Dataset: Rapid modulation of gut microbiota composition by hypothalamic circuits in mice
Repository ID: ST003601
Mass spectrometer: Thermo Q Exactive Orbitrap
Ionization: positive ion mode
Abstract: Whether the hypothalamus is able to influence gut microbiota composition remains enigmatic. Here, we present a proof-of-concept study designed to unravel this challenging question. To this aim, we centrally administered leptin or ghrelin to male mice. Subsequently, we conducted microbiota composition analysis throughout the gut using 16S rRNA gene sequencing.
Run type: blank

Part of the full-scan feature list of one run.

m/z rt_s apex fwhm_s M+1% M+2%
74.0713 1306 8.2e4 26 - -
89.1073 1306 5.5e4 42 - -
83.0804 1310 1.3e5 80 - -
114.0623 1310 1.2e5 90 - -
123.0916 1310 2.7e4 401 - -
137.1073 1310 1.9e4 22 - -
330.2785 1313 2.0e4 106 - -
171.9928 1313 1.8e4 67 - -
228.2320 1313 1.7e4 58 - -
95.0851 1313 1.3e4 48 - -
83.0579 1316 3.1e5 64 - -
182.1538 1316 1.9e4 55 - -
204.0866 1319 2.6e4 26 - -
224.8920 1319 1.6e4 58 - -
210.1123 1326 2.5e4 247 - -
227.9159 1326 2.0e4 38 - -
159.1240 1326 1.7e4 16 - -
240.0963 1329 1.6e4 32 - -
222.9541 1332 2.5e4 439 - -
231.1700 1332 2.5e4 42 - -
165.1120 1332 2.1e4 29 - -
169.1335 1332 1.9e4 32 - -
209.1382 1332 1.9e4 87 - -
274.8657 1332 1.5e4 22 - -
243.9414 1335 3.6e4 161 - -
106.0394 1335 2.9e4 257 - -
149.0742 1335 2.4e4 97 - -
324.2892 1335 2.3e4 263 - -
152.0584 1335 2.2e4 135 - -
200.1028 1335 2.2e4 119 - -
171.1127 1335 1.4e4 26 - -
156.0720 1339 3.1e5 13 - -
121.0647 1339 2.3e5 13 - -
146.0811 1339 2.0e5 13 - -
70.0652 1339 1.8e5 13 - -
131.0814 1339 1.7e5 13 - -
91.0520 1339 1.4e5 13 - -
133.0982 1339 1.1e5 19 - -
227.1248 1339 1.1e5 13 - -
77.0912 1339 1.1e5 13 - -
